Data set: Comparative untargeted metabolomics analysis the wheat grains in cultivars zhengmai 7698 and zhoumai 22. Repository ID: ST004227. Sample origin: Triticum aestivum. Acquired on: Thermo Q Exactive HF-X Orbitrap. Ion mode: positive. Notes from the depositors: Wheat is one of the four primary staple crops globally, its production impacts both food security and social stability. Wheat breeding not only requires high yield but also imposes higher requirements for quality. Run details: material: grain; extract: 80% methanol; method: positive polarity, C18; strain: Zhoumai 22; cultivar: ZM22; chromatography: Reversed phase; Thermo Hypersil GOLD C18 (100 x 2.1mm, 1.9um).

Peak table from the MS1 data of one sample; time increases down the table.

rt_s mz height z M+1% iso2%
31 262.916 1.3e8 1 4 -
31 294.942 3.6e7 - - -
32 116.986 3.3e8 1 3 1
32 149.012 2.8e8 1 4 1
32 134.997 7.5e7 1 2 -
32 143.034 3.0e7 1 7 -
33 282.279 3.9e7 1 20 -
37 163.977 6.1e7 - - -
63 149.961 3.0e7 - - -
67 159.050 8.2e7 1 3 14
68 119.019 2.1e8 1 3 20
68 145.035 2.0e8 1 3 15
68 218.984 1.3e8 1 26 27
68 133.035 1.0e8 1 3 17
68 101.009 7.4e7 1 2 18
68 232.999 6.3e7 1 25 27
68 132.998 5.8e7 1 2 26
68 147.050 5.1e7 1 4 16
68 127.024 4.7e7 1 4 14
68 105.004 3.9e7 - - -
68 147.014 3.4e7 1 3 18
68 120.020 3.2e7 1 10 3
71 127.123 1.0e8 1 8 -
71 147.113 7.4e7 1 7 -
71 130.086 4.7e7 1 7 -
72 320.866 3.9e7 1 15 36
73 526.757 4.5e7 1 7 42
73 274.873 4.5e7 1 3 21
73 290.847 4.2e8 1 4 30
73 122.925 2.2e8 1 1 17
73 542.731 1.9e8 1 7 51
73 206.886 1.3e8 1 3 23
73 458.770 1.2e8 1 6 44
73 374.809 4.1e7 1 5 37
73 626.693 3.2e7 1 9 66
74 251.031 1.4e8 1 6 15
75 213.075 8.1e7 1 6 8
75 292.934 3.3e7 - - -
75 465.041 3.0e7 1 14 13
75 208.973 2.8e8 1 5 15
75 189.160 2.1e8 1 10 -
76 175.119 8.1e8 1 7 -
76 381.079 5.3e8 1 14 7
76 212.852 6.9e7 - - -
76 112.896 6.7e7 - - -
76 198.124 5.2e7 1 10 -
76 378.982 4.2e7 1 10 22
76 156.077 3.7e7 1 7 -
76 171.017 1.4e8 1 5 8
76 174.896 3.5e7 - - -
77 133.061 2.9e8 1 5 -
77 130.050 5.7e7 - - -
77 222.029 4.9e7 1 6 9
78 184.073 2.5e8 1 5 1
78 134.045 4.9e7 1 5 -
78 309.058 4.0e7 1 11 7
79 258.110 1.3e9 1 10 1
79 104.107 9.2e8 1 8 -
79 296.066 4.0e8 1 9 7
79 148.060 2.5e8 1 7 -
79 147.076 9.1e7 1 6 -
79 221.042 4.2e7 1 5 8
79 219.027 3.9e7 - - -
79 130.050 1.5e8 1 6 -
79 221.186 1.5e8 1 12 -
79 222.020 9.9e7 1 4 8
79 280.092 3.3e7 - - -
79 189.135 3.3e7 - - -
80 184.064 1.2e8 1 5 4
80 375.189 3.5e7 1 14 -
80 156.042 3.0e8 1 5 8
81 273.121 1.1e8 1 10 7
81 118.086 2.0e10 1 5 1
81 352.244 4.6e7 1 20 -
81 257.147 4.5e7 1 10 -
81 140.068 4.1e7 - - -
81 235.165 1.3e9 1 11 1
81 119.084 8.3e7 - - -
81 455.116 7.6e7 1 17 8
82 132.102 5.5e7 - - -
82 159.051 4.0e7 - - -
82 652.229 5.6e7 1 28 8
82 637.230 3.2e7 - - -
83 138.055 3.3e8 - - -
83 145.050 6.5e7 - - -
83 109.029 3.1e7 - - -
83 189.123 1.3e8 1 8 -
83 144.102 5.4e7 - - -
83 266.123 3.5e7 1 12 -
83 265.112 3.3e7 1 12 -
83 146.092 2.6e8 - - -
83 129.066 3.6e7 - - -
84 543.132 5.5e8 1 21 9
84 381.079 4.1e8 1 14 6
84 138.055 3.4e8 1 8 -
84 363.069 1.1e8 1 14 7
84 705.185 9.8e7 1 26 11
84 665.169 5.1e7 1 27 10
84 525.122 4.2e7 1 20 10
84 119.090 3.1e8 - - -
84 127.039 1.8e8 1 6 -
84 116.071 1.6e8 1 6 15
84 325.113 1.0e8 1 12 3
84 263.171 9.2e7 1 11 -
84 176.092 6.6e7 1 8 -
84 238.092 4.2e7 1 9 -
84 191.103 3.8e7 - - -
84 162.113 3.7e7 1 8 -
84 109.029 3.5e7 1 8 -
84 205.118 3.4e7 - - -
84 487.166 3.0e7 1 19 -
85 308.091 4.4e8 1 10 5
85 229.155 4.3e8 1 12 1
85 348.070 1.0e8 1 10 -
85 144.102 8.8e7 1 8 -
85 136.062 8.7e7 1 6 -
85 268.104 8.4e7 1 11 -
85 145.050 7.5e7 1 8 -
85 152.057 6.2e7 1 5 -
85 465.208 5.5e7 1 22 4
85 332.134 4.2e7 1 15 -
86 241.155 1.6e8 1 13 -
86 113.035 3.8e7 - - -
86 130.086 3.5e7 1 5 -
87 622.255 8.4e7 1 28 7
87 277.212 3.1e7 1 14 -
88 460.202 9.0e7 1 18 5
88 160.133 3.5e8 1 9 -
89 527.158 3.1e8 1 20 -
89 689.211 5.0e7 1 30 8
89 522.203 4.5e7 - - -
90 366.109 3.0e7 - - -
90 360.150 3.6e7 - - -
91 365.105 2.2e8 - - -
92 524.150 3.3e7 - - -
93 118.088 4.0e7 - - -
93 150.058 3.7e7 1 6 -
93 136.076 3.4e7 1 10 -
94 182.081 6.5e7 1 10 -
94 443.123 3.6e7 - - -
104 348.070 3.6e7 - - -
106 275.993 3.0e7 - - -
109 124.039 6.9e7 1 7 -
110 689.211 5.4e7 1 27 8
111 124.039 7.3e7 1 7 -
112 465.208 3.1e7 1 22 4
113 146.092 3.5e8 1 6 -
113 263.171 4.2e7 1 10 -
119 308.091 3.5e8 1 12 5
127 150.058 5.0e7 1 6 4
132 215.016 8.0e7 1 7 1
134 160.133 3.4e8 1 9 -
136 130.050 3.2e7 - - -
140 130.050 4.1e7 1 6 -
144 332.134 3.8e7 1 16 3
172 182.081 5.1e7 1 10 -
195 136.062 3.4e7 - - -
199 136.062 4.0e7 - - -
206 132.102 2.2e8 1 7 -
206 118.087 3.2e7 - - -
208 136.062 5.6e7 1 6 -
208 268.104 1.3e8 1 12 1
220 118.087 2.9e7 - - -
276 163.977 5.6e7 - - -
277 152.057 5.9e7 1 6 -
282 174.149 3.5e7 1 10 -
285 649.195 3.6e8 1 28 8
285 644.240 1.4e8 1 28 7
285 333.084 6.1e7 2 27 -
285 207.065 3.7e7 1 11 -
285 437.163 3.4e7 1 17 -
286 267.086 4.9e7 1 14 -
288 487.142 6.3e7 1 21 5
288 679.206 6.0e7 1 29 8
290 130.159 4.1e7 1 9 -
290 219.128 3.9e7 1 8 4
292 374.108 1.2e8 1 16 3
293 301.126 5.8e7 1 13 2
294 265.080 6.1e7 1 11 -
294 127.050 6.0e7 1 5 -
294 319.100 3.6e7 1 12 2
295 118.087 2.9e7 - - -
298 355.100 4.2e7 1 16 3
300 120.081 7.8e8 1 0 -
300 166.086 7.0e8 1 11 -
300 121.084 7.4e7 1 5 -
301 474.173 4.5e7 1 22 -
301 345.131 6.3e7 1 16 -
302 404.153 5.0e7 1 17 3
304 242.100 2.2e8 1 11 1
304 220.118 1.7e8 1 10 1
304 525.307 9.5e7 1 34 5
307 146.060 3.9e7 1 11 -
308 539.323 3.0e8 1 34 7
308 273.135 5.1e7 1 16 -
308 293.161 4.5e7 1 15 4
308 291.145 3.5e7 1 14 -
309 531.169 5.3e7 1 23 5
309 323.172 6.6e7 1 15 -
309 303.145 5.2e7 1 14 -
